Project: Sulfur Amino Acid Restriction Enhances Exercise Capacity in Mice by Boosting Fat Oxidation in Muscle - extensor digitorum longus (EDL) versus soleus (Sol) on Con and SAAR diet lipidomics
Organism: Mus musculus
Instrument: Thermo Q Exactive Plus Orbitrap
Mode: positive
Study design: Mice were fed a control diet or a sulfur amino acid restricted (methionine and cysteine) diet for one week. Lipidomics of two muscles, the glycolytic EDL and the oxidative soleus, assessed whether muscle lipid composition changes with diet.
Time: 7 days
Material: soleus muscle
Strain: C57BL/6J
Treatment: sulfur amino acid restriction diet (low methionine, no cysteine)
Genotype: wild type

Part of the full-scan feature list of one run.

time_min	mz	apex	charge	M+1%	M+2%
13.07	718.536	2.4e6	1	45	12
13.07	752.758	1.4e6	1	45	-
13.07	792.573	1.1e6	1	46	-
13.07	738.743	7.6e5	1	49	-
13.07	764.758	7.3e5	1	48	-
13.07	766.775	4.5e5	1	60	-
13.10	808.582	9.7e5	1	53	-
13.10	723.707	5.6e5	1	50	-
13.12	647.643	5.6e5	1	38	-
13.12	644.466	5.4e5	1	52	-
13.12	862.605	4.2e5	1	45	-
13.12	704.169	3.6e5	1	47	-
13.12	840.571	3.4e5	1	57	-
13.14	613.270	1.8e6	1	24	-
13.14	837.572	1.2e6	1	50	12
13.14	688.490	6.8e5	1	36	-
13.14	805.281	3.7e5	1	48	-
13.14	524.539	3.5e5	1	51	-
13.14	507.512	3.2e5	1	39	-
13.17	736.489	3.2e6	1	52	8
13.17	834.562	7.3e5	1	64	-
13.17	889.578	4.6e5	1	58	-
13.17	856.589	3.5e5	1	51	-
13.17	810.504	3.4e5	1	60	-
13.17	739.573	3.3e5	1	56	-
13.19	906.605	1.1e6	1	48	-
13.19	851.590	6.1e5	1	64	-
13.19	842.507	5.1e5	1	48	-
13.19	579.533	5.1e5	1	40	-
13.19	629.549	4.9e5	1	36	-
13.19	820.546	3.2e5	1	57	-
13.21	723.578	9.2e5	1	54	-
13.21	384.325	8.4e5	1	28	-
13.21	767.675	6.6e5	1	66	-
13.21	386.340	4.2e5	1	30	-
13.23	730.680	2.8e6	1	49	12
13.23	743.676	2.6e6	1	46	13
13.23	786.744	1.9e6	1	55	17
13.23	802.739	1.0e6	1	52	20
13.23	411.382	8.9e5	1	30	-
13.23	781.691	5.3e5	1	62	-
13.23	830.732	5.0e5	1	64	-
13.23	839.562	5.0e5	-	-	-
13.23	665.596	4.7e5	-	-	-
13.23	844.747	3.8e5	1	53	-
13.23	507.403	3.4e5	-	-	-
13.26	447.346	1.7e6	1	38	-
13.26	553.389	1.3e6	1	36	-
13.26	630.511	7.9e5	1	40	-
13.26	618.511	7.1e5	1	39	-
13.26	744.696	4.6e5	1	53	-
13.26	744.492	3.2e5	-	-	-
13.28	867.585	6.6e5	1	48	-
13.28	491.481	5.2e5	1	33	-
13.28	383.351	5.2e5	-	-	-
13.28	894.598	5.1e5	1	62	-
13.28	508.508	3.9e5	1	43	-
13.28	818.732	3.2e5	-	-	-
13.33	900.549	1.1e6	1	58	18
13.33	814.557	5.0e5	1	45	-
13.33	609.590	3.7e5	1	39	-
13.35	679.447	3.1e6	1	49	12
13.35	802.534	2.6e6	1	51	-
13.35	783.561	1.5e6	-	-	-
13.35	834.598	1.1e6	1	47	15
13.35	814.534	1.0e6	1	44	-
13.35	784.487	8.9e5	1	45	-
13.35	866.588	7.5e5	-	-	-
13.35	766.534	5.1e5	1	48	-
13.35	381.335	4.6e5	1	32	-
13.37	876.548	7.9e5	1	64	-
13.40	714.505	1.8e6	1	45	10
13.40	868.524	7.3e5	1	46	-
13.42	768.552	2.2e6	1	47	15
13.42	829.807	7.5e5	1	52	-
13.42	888.621	5.3e5	1	54	-
13.44	519.512	8.1e5	1	36	-
13.44	842.060	3.8e5	2	60	-
13.44	832.330	3.7e5	1	30	-
13.47	764.556	9.2e5	1	50	-
13.49	524.372	6.0e5	1	48	-
13.51	647.421	2.4e6	1	55	9
13.51	491.408	1.5e6	1	28	-
13.51	608.596	8.1e5	1	47	-
13.51	831.325	5.0e5	-	-	-
13.51	591.570	3.6e5	1	49	-
13.51	368.351	3.5e5	-	-	-
13.54	538.555	3.2e6	1	40	7
13.54	521.528	2.2e6	1	42	8
13.54	416.387	6.4e5	1	31	-
13.54	664.489	4.7e5	1	39	-
13.54	779.664	3.2e5	1	68	-
13.56	790.557	8.8e5	1	61	-
13.56	649.400	6.2e5	1	49	-
13.58	489.440	5.8e5	1	35	-
13.58	700.571	5.1e5	-	-	-
13.58	733.180	4.2e5	1	56	-
13.58	794.588	3.9e5	1	44	-
13.58	790.604	3.7e5	1	45	-
13.58	716.558	3.6e5	-	-	-
